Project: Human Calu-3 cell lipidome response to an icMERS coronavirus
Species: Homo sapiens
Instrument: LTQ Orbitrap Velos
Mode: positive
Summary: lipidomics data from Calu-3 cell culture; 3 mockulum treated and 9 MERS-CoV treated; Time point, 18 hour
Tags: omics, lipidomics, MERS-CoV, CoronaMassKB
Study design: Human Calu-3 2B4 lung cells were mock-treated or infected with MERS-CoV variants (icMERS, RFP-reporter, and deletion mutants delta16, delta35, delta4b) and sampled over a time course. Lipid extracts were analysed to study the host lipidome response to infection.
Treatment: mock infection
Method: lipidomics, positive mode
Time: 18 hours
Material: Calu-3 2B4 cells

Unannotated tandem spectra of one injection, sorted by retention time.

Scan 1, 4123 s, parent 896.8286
879.804|100
879.052|56
838.779|15
837.721|66
836.839|16
819.814|13
811.880|12
735.845|18
711.799|21
641.627|15
625.653|21
599.774|14
577.629|16
548.555|13
483.423|12
479.568|45
455.344|26
451.543|24

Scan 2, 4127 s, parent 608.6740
608.671|100
590.662|3
357.392|1
356.389|13
352.395|5
342.364|1
341.361|7
340.358|4
338.378|2
300.327|19
296.332|7
286.301|1
285.299|5
284.295|5
282.316|2
97.101|1

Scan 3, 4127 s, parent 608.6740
591.716|100
590.904|37
589.977|7
552.456|10
342.389|5
341.424|23
300.368|32
296.354|4
285.328|13
284.324|18

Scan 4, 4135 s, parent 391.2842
373.376|11
294.333|5
279.123|83
260.994|15
166.973|23
148.935|100
113.046|29
71.039|13

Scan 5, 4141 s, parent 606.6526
589.728|26
588.623|38
551.293|23
396.472|22
356.376|94
341.323|4
340.371|100
338.328|6
326.389|4
298.244|5
285.345|6
284.235|94
266.269|4
265.257|5
228.222|13

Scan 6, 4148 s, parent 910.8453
852.732|5
850.884|4
793.608|14
788.718|5
727.509|5
671.824|5
507.511|5
451.457|6
358.990|4
355.052|4
283.017|6
186.079|13
185.077|17
184.074|100
146.983|6
135.116|4

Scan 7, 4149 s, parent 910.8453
893.900|100
893.088|64
892.187|14
875.990|22
863.748|23
852.830|37
850.892|33
847.732|23
791.895|20
749.810|14
735.768|18
635.737|42
634.616|15
525.589|13
507.677|32
479.486|42
469.430|48
441.409|16

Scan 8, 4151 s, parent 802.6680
785.920|6
784.899|14
783.969|12
661.689|13
566.710|19
184.016|100

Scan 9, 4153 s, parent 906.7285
889.919|49
889.106|62
848.674|18
847.768|42
846.712|39
577.602|14
561.571|56
548.543|15
521.562|29
507.548|35
493.501|30
479.534|24
465.403|31
451.437|23
437.456|28
423.421|18
311.284|19
183.972|100

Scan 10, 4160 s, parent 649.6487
631.749|24
407.463|16
393.393|93
375.402|100
337.376|60
297.227|52
281.250|20
267.228|28
253.159|34
239.174|52
225.124|36
211.106|30
197.114|32
183.115|35
169.050|39
155.060|32
141.022|25
127.062|20

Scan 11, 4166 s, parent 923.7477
906.897|96
905.966|21
864.697|7
838.798|9
652.721|11
651.634|14
650.658|13
649.609|7
624.647|10
623.729|14
622.664|9
578.617|65
577.602|100
576.614|62
575.674|17
553.789|9
552.755|8
312.323|7

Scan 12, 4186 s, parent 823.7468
806.790|40
806.081|9
580.589|15
579.572|15
578.559|56
577.561|54
576.592|23
552.523|80
551.538|100
550.532|91
549.552|58
548.529|27
526.533|17
525.526|23
524.505|54
523.500|54
522.494|31
521.511|9

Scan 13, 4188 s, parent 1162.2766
582.642|48
581.696|100
580.782|56

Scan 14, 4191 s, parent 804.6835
786.882|7
785.900|4
605.628|12
547.552|4
184.040|100

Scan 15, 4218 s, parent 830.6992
689.753|5
601.685|6
573.625|5
572.649|4
547.523|4
184.014|100

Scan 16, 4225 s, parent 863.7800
846.948|94
845.995|67
845.005|34
807.813|100
590.773|62
589.708|49
579.666|25
578.718|28
576.701|31
566.792|45
565.656|23
564.758|28
563.627|31
562.620|29
554.719|43
551.662|91
533.653|37
313.275|29

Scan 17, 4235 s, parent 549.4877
549.493|100
475.471|4
321.367|4
313.256|18
293.206|2
285.272|4
265.212|17
247.162|3
239.154|10
237.168|15
219.156|6
211.138|9
151.043|2
149.041|2
136.978|3
135.009|4
123.018|3
120.988|3

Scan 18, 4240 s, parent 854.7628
838.855|62
837.887|8
627.707|8
626.604|10
610.625|16
609.594|7
601.658|15
600.619|34
599.625|36
598.606|97
597.621|33
575.668|7
574.595|11
573.590|18
572.590|44
571.585|18
510.587|100
509.600|72

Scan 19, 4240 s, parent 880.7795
626.521|14
625.517|14
624.505|23
623.502|29
604.539|11
603.535|15
602.523|15
601.520|20
600.505|14
599.501|21
598.490|38
597.486|61
578.523|16
577.519|23
576.507|30
575.504|49
265.253|7
184.074|100

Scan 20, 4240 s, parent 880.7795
863.922|6
626.652|20
625.658|32
624.651|27
623.649|52
601.642|4
600.633|19
599.647|39
598.637|49
597.650|100
576.666|4
575.632|9
535.637|11

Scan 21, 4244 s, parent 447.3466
429.497|5
307.179|32
289.105|100
148.990|5
141.057|82
99.008|16
85.070|21

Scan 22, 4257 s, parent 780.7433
597.485|11
535.473|10
434.384|8
389.305|26
361.275|10
335.756|7
328.791|8
276.766|6
191.107|16
185.911|7
184.074|100
159.163|6
146.981|17
133.074|6
121.102|14
113.992|6
95.086|9

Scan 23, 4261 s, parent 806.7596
268.272|6
267.268|8
186.078|7
185.077|17
184.074|100

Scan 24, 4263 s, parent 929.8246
912.865|100
911.977|33
894.852|5
673.571|12
656.620|14
655.632|19
654.615|9
645.588|11
630.621|12
629.627|15
628.616|14
627.583|9
606.630|6
601.580|10
581.601|6
580.596|14
579.588|20
578.584|14

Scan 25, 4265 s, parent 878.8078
861.873|25
860.928|6
605.639|41
604.657|40
603.676|12
579.620|90
578.647|100
577.674|34

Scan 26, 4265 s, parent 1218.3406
610.634|37
609.765|100
608.940|58

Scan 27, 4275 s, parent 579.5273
322.358|24
321.327|17
314.349|20
313.350|17
267.239|14
266.283|96
265.301|100
248.263|22
247.284|20
240.246|37
239.267|55
221.240|6
165.156|9
151.102|9
149.143|7
137.073|10
135.089|12
123.095|8

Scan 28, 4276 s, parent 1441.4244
1441.407|31
1424.863|19
1423.538|51
1421.594|28
1338.189|20
1273.105|30
1204.556|19
980.787|27
865.932|21
837.800|17
834.018|73
832.896|100
832.002|93
830.822|20
828.690|28
820.133|20
809.961|19
792.674|20

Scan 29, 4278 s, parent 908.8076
626.521|44
625.517|100
604.539|37
603.535|90
265.253|13
184.074|54
95.085|4

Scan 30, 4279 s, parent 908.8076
908.802|39
891.835|39
651.584|13
649.587|4
626.567|18
625.580|38
609.586|12
563.594|100
311.250|5
